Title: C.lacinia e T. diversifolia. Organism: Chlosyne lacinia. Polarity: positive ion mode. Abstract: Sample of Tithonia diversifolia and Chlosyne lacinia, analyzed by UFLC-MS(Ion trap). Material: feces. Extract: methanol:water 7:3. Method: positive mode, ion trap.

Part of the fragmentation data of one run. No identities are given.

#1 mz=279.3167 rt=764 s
very strong [>50%]: 149.116,219.126
strong [15-50%]: 201.113,205.136
weak [<4%]: 173.117

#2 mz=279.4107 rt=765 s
very strong [>50%]: 149.142,219.111
strong [15-50%]: 201.091,205.019
medium [4-15%]: 153.930,219.274,222.867,257.117,261.268
weak [<4%]: 161.211

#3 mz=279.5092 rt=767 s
very strong [>50%]: 149.135,205.129,219.128
medium [4-15%]: 167.160,201.090,223.221,243.281

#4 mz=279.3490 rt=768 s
very strong [>50%]: 149.130,219.137
strong [15-50%]: 201.172,205.141
medium [4-15%]: 261.308
weak [<4%]: 165.148,237.148

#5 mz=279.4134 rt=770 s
very strong [>50%]: 149.102,219.129
strong [15-50%]: 201.076,205.071
weak [<4%]: 167.209,237.117,243.273,247.210

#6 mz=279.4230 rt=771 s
very strong [>50%]: 149.108,219.136
strong [15-50%]: 205.104
medium [4-15%]: 201.141,204.242,204.835
weak [<4%]: 167.054

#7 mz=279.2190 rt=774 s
very strong [>50%]: 149.143,219.148
strong [15-50%]: 205.076
medium [4-15%]: 201.116,260.023
weak [<4%]: 187.117,243.247

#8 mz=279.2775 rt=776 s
very strong [>50%]: 149.127,219.145
strong [15-50%]: 205.130
medium [4-15%]: 191.148,201.132,233.242,260.327
weak [<4%]: 205.252

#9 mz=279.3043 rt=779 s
very strong [>50%]: 149.095,219.161
strong [15-50%]: 201.086,205.162,261.270
medium [4-15%]: 145.143,223.081
weak [<4%]: 191.117

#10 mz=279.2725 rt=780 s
very strong [>50%]: 149.122,219.152
strong [15-50%]: 205.127
medium [4-15%]: 127.148,201.108,243.102
weak [<4%]: 191.117

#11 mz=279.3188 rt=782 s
very strong [>50%]: 149.111,219.120
strong [15-50%]: 205.161
medium [4-15%]: 201.172,233.184,261.223

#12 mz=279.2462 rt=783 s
very strong [>50%]: 149.134,219.124
strong [15-50%]: 201.124,205.145
medium [4-15%]: 191.242,261.217
weak [<4%]: 233.211,243.150

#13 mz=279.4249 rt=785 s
very strong [>50%]: 219.131
strong [15-50%]: 149.103,205.146
medium [4-15%]: 201.120,243.273,261.185

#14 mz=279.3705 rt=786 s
very strong [>50%]: 149.110,219.162
strong [15-50%]: 205.126
medium [4-15%]: 201.122

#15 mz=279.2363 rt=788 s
very strong [>50%]: 149.115,219.121
strong [15-50%]: 205.118
medium [4-15%]: 201.081,231.838,243.257,251.148
weak [<4%]: 261.235

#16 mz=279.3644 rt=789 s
very strong [>50%]: 149.154,219.121
strong [15-50%]: 205.175
medium [4-15%]: 201.114,247.179
weak [<4%]: 218.273

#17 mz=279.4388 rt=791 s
very strong [>50%]: 219.119
strong [15-50%]: 149.131,205.136
medium [4-15%]: 201.090,247.086

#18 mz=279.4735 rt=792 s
very strong [>50%]: 149.123,219.092
strong [15-50%]: 205.124
medium [4-15%]: 201.110,223.242,261.208
weak [<4%]: 191.104,204.779,252.245

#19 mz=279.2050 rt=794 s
very strong [>50%]: 149.105,219.143
strong [15-50%]: 201.132,205.144
weak [<4%]: 261.298

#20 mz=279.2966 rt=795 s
very strong [>50%]: 149.137,219.136
strong [15-50%]: 201.121,205.168
medium [4-15%]: 172.961
weak [<4%]: 250.118

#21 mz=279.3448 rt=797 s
very strong [>50%]: 149.159,219.150
strong [15-50%]: 205.043
medium [4-15%]: 201.118,205.250
weak [<4%]: 233.117

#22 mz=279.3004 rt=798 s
very strong [>50%]: 149.113,205.114,219.149
strong [15-50%]: 201.092
medium [4-15%]: 167.117,191.117,261.144
weak [<4%]: 159.179,223.117

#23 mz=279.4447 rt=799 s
very strong [>50%]: 219.138
strong [15-50%]: 149.092,201.128
medium [4-15%]: 191.152,205.102,223.105

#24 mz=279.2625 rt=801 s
very strong [>50%]: 149.136,219.142
strong [15-50%]: 201.145,205.082

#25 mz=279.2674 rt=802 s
very strong [>50%]: 149.104,219.142
strong [15-50%]: 205.170
medium [4-15%]: 201.207

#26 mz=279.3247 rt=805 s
very strong [>50%]: 149.090,219.111
strong [15-50%]: 205.142
medium [4-15%]: 187.242,201.036
weak [<4%]: 261.192

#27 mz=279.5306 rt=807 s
very strong [>50%]: 149.136,219.114
strong [15-50%]: 201.105,205.147
medium [4-15%]: 220.211

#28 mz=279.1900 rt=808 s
very strong [>50%]: 149.100,219.111
strong [15-50%]: 201.219,205.167
medium [4-15%]: 165.179,191.147,219.266,223.130,243.122,261.299
weak [<4%]: 163.180,203.924,242.867

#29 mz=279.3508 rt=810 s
very strong [>50%]: 149.120,219.084
strong [15-50%]: 201.192,205.167
medium [4-15%]: 176.054,243.281

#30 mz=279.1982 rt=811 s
very strong [>50%]: 149.124,201.191,219.119
strong [15-50%]: 205.138
medium [4-15%]: 145.179,183.179,211.211,238.023,243.147,250.992,260.292
weak [<4%]: 161.148,232.117,261.304

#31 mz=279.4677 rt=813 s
very strong [>50%]: 149.137,219.107
strong [15-50%]: 201.118,205.143
medium [4-15%]: 223.190,243.256,247.148

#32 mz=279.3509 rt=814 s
very strong [>50%]: 149.103,219.111
strong [15-50%]: 201.155,205.064
weak [<4%]: 232.179

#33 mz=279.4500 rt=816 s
very strong [>50%]: 219.127
strong [15-50%]: 149.078,205.171
medium [4-15%]: 201.164,223.149

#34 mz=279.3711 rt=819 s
very strong [>50%]: 149.126,205.134,219.100
strong [15-50%]: 204.863
medium [4-15%]: 173.211,191.120,201.095,233.148,243.211,261.238
weak [<4%]: 223.117

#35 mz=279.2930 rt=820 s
very strong [>50%]: 149.122,219.120
strong [15-50%]: 201.140,205.148
medium [4-15%]: 167.160,261.055
weak [<4%]: 242.273

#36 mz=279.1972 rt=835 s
very strong [>50%]: 149.120,205.033,219.118
strong [15-50%]: 191.086
medium [4-15%]: 205.187
weak [<4%]: 167.116

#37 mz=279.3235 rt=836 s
very strong [>50%]: 149.139,219.141
strong [15-50%]: 201.127,205.148
medium [4-15%]: 223.149,260.961
weak [<4%]: 161.211,233.242,243.117,261.249

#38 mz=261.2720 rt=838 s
very strong [>50%]: 215.165,243.189
strong [15-50%]: 158.092,201.167,225.133
medium [4-15%]: 135.023,143.148,148.116,187.180,200.148,202.148,203.129,229.242,233.117

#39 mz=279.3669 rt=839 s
very strong [>50%]: 149.140,219.139
strong [15-50%]: 205.154
medium [4-15%]: 201.103,223.142

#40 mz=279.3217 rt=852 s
very strong [>50%]: 149.132,219.142
strong [15-50%]: 191.150,201.082,205.151
medium [4-15%]: 93.054,167.090,215.211,220.086,223.121,233.144,243.148
weak [<4%]: 221.148

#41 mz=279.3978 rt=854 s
very strong [>50%]: 149.101,219.130
strong [15-50%]: 201.150,205.145
medium [4-15%]: 243.162

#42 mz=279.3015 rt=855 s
very strong [>50%]: 149.112,205.137,219.097
strong [15-50%]: 201.127
medium [4-15%]: 204.758,223.180,261.304
weak [<4%]: 243.188

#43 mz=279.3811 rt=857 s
very strong [>50%]: 219.104
strong [15-50%]: 149.114,201.086,205.111
medium [4-15%]: 261.161

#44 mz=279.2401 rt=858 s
very strong [>50%]: 149.138,219.115
strong [15-50%]: 201.181,205.135
medium [4-15%]: 171.180,191.221,204.763,261.307
weak [<4%]: 164.148

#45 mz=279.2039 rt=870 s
very strong [>50%]: 149.060,219.137
strong [15-50%]: 205.138
medium [4-15%]: 191.098,201.066

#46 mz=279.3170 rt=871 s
very strong [>50%]: 219.151
strong [15-50%]: 149.077,201.049,205.140
medium [4-15%]: 204.832,207.210

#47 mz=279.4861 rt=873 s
very strong [>50%]: 219.137
strong [15-50%]: 149.110,205.161
medium [4-15%]: 201.134

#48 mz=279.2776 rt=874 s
very strong [>50%]: 219.115
strong [15-50%]: 149.126,201.137,205.156

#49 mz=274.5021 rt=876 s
very strong [>50%]: 102.963,159.086,230.290,233.242,260.148
strong [15-50%]: 202.242
medium [4-15%]: 256.737,271.241

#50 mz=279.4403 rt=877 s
very strong [>50%]: 149.103,219.167
strong [15-50%]: 205.165
medium [4-15%]: 201.141,223.192,261.173

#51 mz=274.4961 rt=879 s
very strong [>50%]: 256.341
strong [15-50%]: 88.285,102.240
medium [4-15%]: 106.254
weak [<4%]: 257.311

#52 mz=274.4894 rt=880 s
very strong [>50%]: 256.346
strong [15-50%]: 102.256
medium [4-15%]: 88.238,106.208,230.247
weak [<4%]: 85.242

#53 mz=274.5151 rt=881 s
very strong [>50%]: 256.365
strong [15-50%]: 102.214
medium [4-15%]: 88.256,106.253,230.297
weak [<4%]: 212.305

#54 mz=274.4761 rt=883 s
very strong [>50%]: 256.331
strong [15-50%]: 88.302,102.224
medium [4-15%]: 88.499,106.310

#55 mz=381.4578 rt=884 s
very strong [>50%]: 215.191,243.166,261.196
strong [15-50%]: 169.209,179.155,181.160,187.209,197.205,199.168,225.196,233.178,275.241,293.200
medium [4-15%]: 201.177

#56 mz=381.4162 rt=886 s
very strong [>50%]: 215.190,243.167,261.150
strong [15-50%]: 169.157,173.172,181.180,187.141,197.185,199.186,225.165,247.159,275.197,279.239
medium [4-15%]: 233.180

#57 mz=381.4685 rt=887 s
very strong [>50%]: 215.188,225.171,243.167,261.183
strong [15-50%]: 169.201,181.188,197.154,201.184,275.203
medium [4-15%]: 187.204,199.172,247.194,257.204,293.218

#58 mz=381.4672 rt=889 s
very strong [>50%]: 215.164,243.187,261.191
strong [15-50%]: 181.172,187.173,197.170,201.170,205.170,225.162,275.246
medium [4-15%]: 163.163,169.146,199.204,233.245

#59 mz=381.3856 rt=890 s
very strong [>50%]: 215.189,243.186,261.178
strong [15-50%]: 163.165,181.184,187.118,197.155,201.145,205.182,225.152,275.185,293.210
medium [4-15%]: 135.180,171.195

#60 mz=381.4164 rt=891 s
very strong [>50%]: 243.172,261.176
strong [15-50%]: 169.221,171.170,181.177,187.152,197.192,201.232,205.151,215.177,225.147,275.200
medium [4-15%]: 161.207,217.128

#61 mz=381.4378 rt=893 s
very strong [>50%]: 215.200,243.145,261.140
strong [15-50%]: 163.163,181.173,197.150,199.181,201.137,225.155,275.226
medium [4-15%]: 173.148,179.193,183.193,233.197

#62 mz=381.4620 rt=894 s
very strong [>50%]: 215.170,243.130,261.216
strong [15-50%]: 173.095,181.192,187.172,199.172,205.162,225.215,275.284,279.171,293.177
medium [4-15%]: 197.144,201.193

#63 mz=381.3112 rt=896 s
very strong [>50%]: 215.171,243.168,261.190
strong [15-50%]: 181.157,197.218,199.187,225.140,275.145,293.203
medium [4-15%]: 163.188,173.165,187.170,233.167,279.240

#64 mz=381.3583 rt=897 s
very strong [>50%]: 215.181,243.222,261.215
strong [15-50%]: 181.153,197.142,199.179,201.153,225.179,275.171
medium [4-15%]: 145.192,173.195,179.203,279.216,349.283

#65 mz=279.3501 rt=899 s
very strong [>50%]: 219.126
strong [15-50%]: 149.127,201.130,205.124
medium [4-15%]: 167.117
weak [<4%]: 199.179

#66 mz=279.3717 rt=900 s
very strong [>50%]: 149.110,219.089
strong [15-50%]: 201.109,205.058
medium [4-15%]: 223.136
weak [<4%]: 136.179,261.242

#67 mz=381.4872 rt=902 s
very strong [>50%]: 215.196,243.155,261.200
strong [15-50%]: 135.133,181.233,197.182,225.115,275.185,363.220
medium [4-15%]: 171.189,179.182,187.184,205.075,247.217

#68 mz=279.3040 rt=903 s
very strong [>50%]: 149.078,219.130
strong [15-50%]: 201.133,205.115
medium [4-15%]: 204.086
weak [<4%]: 177.086

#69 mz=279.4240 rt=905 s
very strong [>50%]: 149.151,219.141
strong [15-50%]: 205.118
medium [4-15%]: 201.164,261.086
weak [<4%]: 161.148,177.162

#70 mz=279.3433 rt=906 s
very strong [>50%]: 219.134
strong [15-50%]: 149.125,205.148
medium [4-15%]: 167.148,173.117,201.085,243.179,261.124
weak [<4%]: 123.148

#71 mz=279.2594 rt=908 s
very strong [>50%]: 149.121,219.119
strong [15-50%]: 205.117
medium [4-15%]: 201.079,204.791
weak [<4%]: 150.057,187.148,250.242

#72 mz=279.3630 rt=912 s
very strong [>50%]: 149.108,219.114
strong [15-50%]: 201.088,205.183
medium [4-15%]: 173.205

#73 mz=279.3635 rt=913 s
very strong [>50%]: 149.125,219.150
strong [15-50%]: 201.096,205.114
medium [4-15%]: 191.081
weak [<4%]: 256.023

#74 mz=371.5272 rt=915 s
very strong [>50%]: 129.150,147.158
strong [15-50%]: 259.243
medium [4-15%]: 241.204
weak [<4%]: 227.242,353.273

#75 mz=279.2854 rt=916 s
very strong [>50%]: 149.124,205.151,219.100
strong [15-50%]: 201.116
medium [4-15%]: 130.023,218.273,222.195,247.255,260.117
weak [<4%]: 193.123,203.180,223.095,232.179,261.167

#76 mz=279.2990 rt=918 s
very strong [>50%]: 149.144,219.146
strong [15-50%]: 205.218
medium [4-15%]: 160.148,182.086,201.118,237.211

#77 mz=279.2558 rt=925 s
very strong [>50%]: 149.152,219.130
strong [15-50%]: 205.106
medium [4-15%]: 167.104,243.179,260.310
weak [<4%]: 159.054

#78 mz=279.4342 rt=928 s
very strong [>50%]: 149.113,201.140,205.167,219.160
medium [4-15%]: 121.117,161.211,167.117,191.067,206.117,215.273

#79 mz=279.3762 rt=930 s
very strong [>50%]: 149.108,219.118
strong [15-50%]: 201.130,205.176
medium [4-15%]: 215.192,259.273,261.304

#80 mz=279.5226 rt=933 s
very strong [>50%]: 149.105,219.142
strong [15-50%]: 201.129,205.104,261.211
medium [4-15%]: 172.211,190.992,237.180
weak [<4%]: 173.211

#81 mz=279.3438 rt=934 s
very strong [>50%]: 219.137
strong [15-50%]: 149.160,201.085,205.160
medium [4-15%]: 261.234
weak [<4%]: 201.243

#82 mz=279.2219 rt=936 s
very strong [>50%]: 149.129,205.085,219.146
strong [15-50%]: 201.125
medium [4-15%]: 204.211

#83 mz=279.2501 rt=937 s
very strong [>50%]: 149.159,219.140
strong [15-50%]: 201.131,205.117
medium [4-15%]: 191.170,204.868,209.211,223.272,242.304,261.070
weak [<4%]: 166.992,222.868

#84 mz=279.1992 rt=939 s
very strong [>50%]: 149.122,219.139
strong [15-50%]: 205.094
medium [4-15%]: 173.196,191.095,201.136,223.159
weak [<4%]: 163.179,171.085

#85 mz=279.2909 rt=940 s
very strong [>50%]: 149.106,219.132
strong [15-50%]: 205.133
medium [4-15%]: 194.242,201.120,204.806,221.054
weak [<4%]: 191.233,262.148

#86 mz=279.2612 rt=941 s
very strong [>50%]: 149.103,219.102
strong [15-50%]: 201.097,205.045
medium [4-15%]: 145.180,167.139

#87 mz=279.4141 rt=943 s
very strong [>50%]: 149.098,219.126
strong [15-50%]: 205.114
medium [4-15%]: 201.052,243.298

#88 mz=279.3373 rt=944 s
very strong [>50%]: 149.155,219.134
strong [15-50%]: 201.077,205.186
medium [4-15%]: 223.211
weak [<4%]: 204.089

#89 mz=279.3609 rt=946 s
very strong [>50%]: 219.124
strong [15-50%]: 149.115,205.068
medium [4-15%]: 201.203,223.087
weak [<4%]: 183.211,203.930,235.086

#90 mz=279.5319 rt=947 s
very strong [>50%]: 149.120,219.124
strong [15-50%]: 205.119
medium [4-15%]: 187.242,201.079

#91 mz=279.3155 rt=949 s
very strong [>50%]: 149.133,219.095
strong [15-50%]: 201.127,205.092,261.128
medium [4-15%]: 255.836
weak [<4%]: 223.149,229.210,242.242
